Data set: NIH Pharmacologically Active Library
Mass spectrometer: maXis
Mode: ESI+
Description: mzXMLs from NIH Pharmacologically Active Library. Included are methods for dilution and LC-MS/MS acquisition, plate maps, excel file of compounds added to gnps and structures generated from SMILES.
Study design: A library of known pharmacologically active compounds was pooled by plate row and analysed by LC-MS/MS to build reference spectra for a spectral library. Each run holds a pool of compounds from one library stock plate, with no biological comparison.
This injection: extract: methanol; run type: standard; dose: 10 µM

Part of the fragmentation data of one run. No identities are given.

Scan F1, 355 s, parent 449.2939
156.075 616
161.067 566
185.119 999
186.087 716
188.071 633
214.032 466
222.975 799
227.976 816
259.217 483
261.025 500
288.876 400
301.925 832
313.216 483
337.187 550
340.863 500
341.238 732
342.224 599
347.799 550
370.138 583
377.194 666
383.151 366
385.703 533
400.269 566
405.159 449
407.179 566
419.183 916
423.160 633
447.286 466

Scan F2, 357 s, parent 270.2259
125.111 217
133.065 212
146.996 247
148.069 229
153.912 206
156.085 259
156.979 194
161.004 188
163.949 323
166.074 335
170.097 235
171.108 905
172.049 76
172.114 194
173.097 212
184.113 635
184.167 118
185.127 447
197.047 253
197.108 200
197.136 153
198.124 170
199.125 323
207.941 359
211.148 264
226.116 264
226.167 200
270.223 999

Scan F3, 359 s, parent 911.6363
130.886 463
231.093 278
250.171 494
251.180 319
275.130 422
295.185 381
356.903 340
397.883 350
400.866 350
414.080 381
491.833 350
500.749 360
506.762 371
509.189 340
512.198 402
548.307 330
564.063 463
569.113 319
635.151 350
659.860 299
685.415 402
698.382 299
711.174 288
755.537 412
794.143 340
880.679 299
909.179 319
911.627 999

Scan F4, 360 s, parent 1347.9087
236.161 201
412.098 131
423.767 176
442.174 139
470.555 123
496.270 160
564.295 135
635.739 176
673.085 135
685.107 123
685.434 999
686.438 696
687.125 131
687.432 168
687.485 143
688.430 123
703.430 147
720.941 176
800.207 127
858.623 143
958.907 139
993.562 201
1001.029 151
1083.305 164
1121.066 197
1135.614 135
1210.713 192
1237.536 131

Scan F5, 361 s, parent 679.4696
107.972 367
119.089 520
147.112 336
247.200 347
329.195 571
358.213 398
365.147 398
375.904 438
383.166 520
439.205 336
448.141 418
467.189 377
477.132 326
483.745 449
493.056 367
495.267 622
496.258 367
514.181 357
551.317 479
553.333 500
567.216 418
607.387 764
608.374 367
608.413 347
631.410 357
669.429 469
677.408 377
679.469 999

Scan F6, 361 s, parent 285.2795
131.006 829
132.043 547
137.094 773
155.042 565
155.928 961
157.018 716
175.905 698
181.087 999
184.094 132
184.113 848
185.115 811
185.135 565
189.072 754
194.046 923
240.172 622
250.150 867
263.901 716
267.847 264
269.893 735
282.043 811

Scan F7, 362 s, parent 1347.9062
134.998 99
192.939 118
265.971 170
321.203 125
331.376 144
394.342 109
402.893 170
403.185 144
459.371 128
496.266 135
497.273 135
511.387 99
523.894 125
685.434 999
686.438 810
687.449 205
688.435 102
690.745 144
707.898 125
881.376 128
975.806 106
985.211 166
990.515 157
1030.051 179
1050.180 115
1102.379 141
1200.210 122
1215.205 150

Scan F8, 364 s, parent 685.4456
142.074 649
143.072 578
209.070 613
210.125 701
227.152 982
250.814 683
289.140 649
291.874 596
307.117 683
315.167 596
325.278 666
342.835 736
343.123 789
360.291 631
362.084 719
385.152 771
434.764 578
440.225 806
454.181 613
473.348 543
483.968 929
486.265 666
501.399 946
551.723 561
604.873 701
657.959 999
683.399 824
683.909 894

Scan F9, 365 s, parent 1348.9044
174.932 155
397.197 113
407.042 131
487.121 106
564.952 152
582.158 191
598.040 113
605.941 120
644.328 138
681.236 99
684.201 120
685.008 113
685.433 999
685.617 99
686.347 127
686.434 741
686.564 117
687.450 275
688.435 131
688.810 162
701.768 102
705.643 109
709.656 173
760.968 109
910.013 106
1084.831 106
1096.333 113
1136.827 102

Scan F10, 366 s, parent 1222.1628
53.981 122
226.966 133
243.136 156
274.975 194
300.747 143
301.139 999
302.145 262
303.147 143
307.976 133
393.055 112
420.316 139
429.118 153
499.814 126
531.130 156
581.103 112
685.417 269
733.069 150
748.796 116
753.558 129
772.304 126
844.850 119
943.975 139
944.056 129
944.968 112
1003.189 126
1040.588 119
1042.255 153
1055.508 126

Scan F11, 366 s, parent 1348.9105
78.013 124
152.928 159
192.011 141
198.833 129
303.130 171
311.921 154
375.175 171
544.636 163
568.107 120
576.353 227
578.294 180
590.714 171
619.791 167
631.655 133
685.438 999
686.444 746
687.436 159
733.764 163
793.481 171
823.307 141
938.304 124
1007.152 124
1034.559 137
1044.113 163
1053.026 154
1207.592 137
1212.999 120
1243.887 137

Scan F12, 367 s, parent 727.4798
164.921 128
273.084 107
302.129 104
332.206 101
354.913 113
373.200 140
428.846 104
429.860 116
435.241 98
463.270 116
472.803 113
503.246 119
511.104 104
525.138 101
552.326 125
641.351 104
668.523 98
681.486 101
682.952 116
685.435 999
686.438 497
686.593 107
686.634 98
687.451 161
687.600 131
700.946 116
704.444 134
706.421 107

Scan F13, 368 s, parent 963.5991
299.223 33
301.141 243
302.149 34
303.182 31
304.292 30
319.158 33
340.679 32
343.743 38
387.742 34
493.251 32
499.165 32
500.006 36
522.928 46
528.326 34
552.579 36
610.329 38
618.994 31
646.998 35
648.285 40
685.339 34
685.433 999
685.538 34
686.433 459
686.539 34
687.067 34
687.452 113
739.084 32
810.684 32

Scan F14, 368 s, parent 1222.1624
68.071 62
107.969 72
149.957 100
245.073 65
255.088 85
301.092 74
301.140 999
302.084 94
302.138 373
303.137 63
331.206 63
398.122 76
515.735 80
524.805 60
558.292 81
561.862 60
562.287 58
576.104 76
618.845 58
620.802 58
685.441 62
686.447 67
741.982 58
776.596 69
798.524 87
844.000 101
885.848 60
944.931 62

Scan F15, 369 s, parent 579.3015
111.952 101
142.178 99
158.942 119
167.995 76
217.889 70
245.079 101
246.093 76
272.249 63
293.890 90
300.143 81
301.141 999
302.142 164
303.150 103
305.094 61
310.131 115
338.885 67
343.222 85
371.875 117
379.873 74
391.876 79
398.193 85
402.174 90
432.795 88
455.242 67
478.136 74
525.033 81
559.463 94
577.505 61

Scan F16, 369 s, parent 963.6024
120.984 52
166.983 61
220.025 75
301.134 222
302.145 70
327.169 55
328.892 85
353.306 57
366.098 49
434.129 49
552.326 60
567.642 61
590.099 55
621.923 78
625.497 60
631.710 57
635.989 54
658.275 70
684.232 63
685.433 999
686.345 55
686.436 755
687.439 168
687.487 54
690.111 52
701.420 51
703.461 57
921.996 58

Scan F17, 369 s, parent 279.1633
102.975 73
109.027 92
111.069 80
121.028 189
121.051 106
121.107 33
122.040 81
123.986 62
125.115 71
131.116 76
132.959 81
140.008 66
146.955 88
149.023 999
149.088 47
150.023 121
150.931 88
151.026 76
181.956 47
185.097 67
189.099 71
201.045 55
208.156 90
213.011 69
223.129 92
225.117 61
228.889 87
256.064 50

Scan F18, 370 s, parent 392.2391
105.940 371
114.090 546
142.941 443
147.119 999
149.022 505
209.030 443
215.049 433
227.173 340
262.087 340
268.209 381
271.035 391
291.133 515
304.958 278
308.846 134
341.234 340
370.134 381
390.293 237

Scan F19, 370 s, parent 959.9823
181.082 104
245.076 94
288.142 82
296.942 108
299.213 113
300.230 113
301.140 97
302.141 189
404.725 73
407.979 146
412.951 101
420.846 99
427.877 82
442.869 111
449.389 130
489.426 118
517.758 120
623.757 73
630.106 101
678.673 75
685.227 80
685.433 999
686.434 318
686.640 115
724.987 101
751.495 75
757.366 82
929.656 104

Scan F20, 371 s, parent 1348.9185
162.051 104
251.275 68
321.848 70
489.814 70
490.792 84
513.058 80
543.378 82
552.163 68
567.386 68
605.584 76
607.407 66
646.817 76
657.225 65
685.435 999
686.082 65
686.433 978
686.984 57
687.431 243
688.448 59
689.432 80
692.577 84
726.440 84
850.239 65
885.037 74
885.250 74
917.860 72
998.851 80
1017.239 72

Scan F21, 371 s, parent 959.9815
107.966 254
129.990 181
219.175 274
248.977 321
274.939 316
295.969 254
297.082 233
297.251 202
298.185 191
301.132 378
301.209 243
302.150 269
395.858 186
407.810 254
444.873 207
453.033 186
485.357 181
487.829 207
491.855 238
582.077 243
621.845 202
685.423 999
686.440 435
701.653 207
722.091 259
763.194 186
780.973 243
809.042 207

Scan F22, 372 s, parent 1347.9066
367.124 47
409.327 61
439.904 45
514.976 63
538.758 68
573.581 47
583.721 53
590.724 63
643.359 49
656.801 63
663.433 49
664.423 58
685.259 45
685.435 999
686.441 462
686.587 64
686.775 47
686.948 45
687.144 49
687.442 131
688.393 54
690.165 45
690.238 55
702.438 52
728.464 45
849.578 54
1031.924 45
1120.160 54

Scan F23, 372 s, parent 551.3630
98.045 894
115.965 613
133.959 666
188.847 771
209.019 648
230.292 736
243.937 543
252.928 964
256.090 578
264.914 754
275.021 701
290.007 683
294.167 754
324.138 613
324.758 701
344.385 999
364.049 631
372.870 596
377.044 754
379.281 508
431.938 631
434.138 526
453.927 683
465.243 596
485.226 631
495.233 806
507.309 823
543.967 666

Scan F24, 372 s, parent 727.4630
144.079 93
175.032 81
266.965 70
276.287 60
301.133 70
321.128 91
328.867 104
342.968 93
391.207 87
395.339 64
418.779 75
435.063 62
493.224 72
495.269 60
596.154 75
605.824 72
617.905 87
684.899 62
685.264 70
685.431 999
686.438 373
686.630 70
686.765 114
687.436 267
688.443 70
689.073 58
710.447 75
725.384 66

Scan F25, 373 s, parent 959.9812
129.992 190
155.069 171
220.899 134
288.916 127
301.147 130
303.244 153
329.257 138
389.288 138
446.226 157
448.971 160
484.577 127
541.931 153
567.467 168
573.008 127
579.017 138
591.405 138
624.716 138
637.019 127
639.719 130
645.592 142
671.470 212
685.423 999
686.429 347
687.431 227
720.370 168
747.087 175
760.968 164
852.411 153

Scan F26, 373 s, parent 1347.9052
366.952 48
406.324 50
439.249 59
504.815 57
555.338 56
583.571 43
594.012 43
605.976 43
653.317 51
655.251 60
674.402 45
682.541 59
684.175 45
684.967 65
685.249 51
685.433 999
686.442 551
686.892 47
687.266 56
687.442 186
688.447 71
739.837 57
807.853 48
960.670 56
964.116 62
1017.709 74
1137.747 83
1146.673 78

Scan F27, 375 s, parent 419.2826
101.063 882
112.051 699
147.114 117
159.120 899
181.117 816
181.229 416
214.915 683
246.090 583
268.851 183
277.061 816
279.978 400
293.140 683
343.879 483
357.215 699
372.232 233
375.854 999
382.092 500
382.263 683
385.273 500
388.703 616
394.291 200
399.230 383

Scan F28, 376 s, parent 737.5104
107.976 189
198.090 123
257.937 115
334.230 156
359.174 152
371.169 108
380.273 186
411.879 115
413.249 100
415.157 108
442.990 100
453.766 204
457.342 137
468.851 130
473.044 134
475.541 89
479.438 167
510.568 134
528.715 137
537.353 108
544.858 212
621.710 149
634.419 100
669.454 104
693.582 134
697.004 134
701.472 186
737.501 999

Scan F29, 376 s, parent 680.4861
107.045 224
158.964 258
199.021 184
323.697 293
350.968 258
371.149 230
377.929 247
383.123 591
383.154 299
384.143 293
388.169 201
388.255 190
439.190 482
440.196 287
445.872 207
455.123 212
495.254 999
495.308 212
496.259 241
497.266 195
544.951 224
551.328 471
553.061 201
563.387 235
607.382 534
608.408 218
677.418 207
678.325 218

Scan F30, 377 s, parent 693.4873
147.005 404
154.112 434
197.192 384
201.008 505
245.104 464
247.722 394
257.155 384
308.836 303
315.022 323
371.161 999
388.934 343
418.893 353
427.898 303
439.837 757
442.333 404
455.328 363
482.161 404
485.041 384
487.851 303
499.685 343
501.787 424
530.382 313
531.272 394
551.321 323
570.962 333
644.000 363
664.397 323
688.785 505
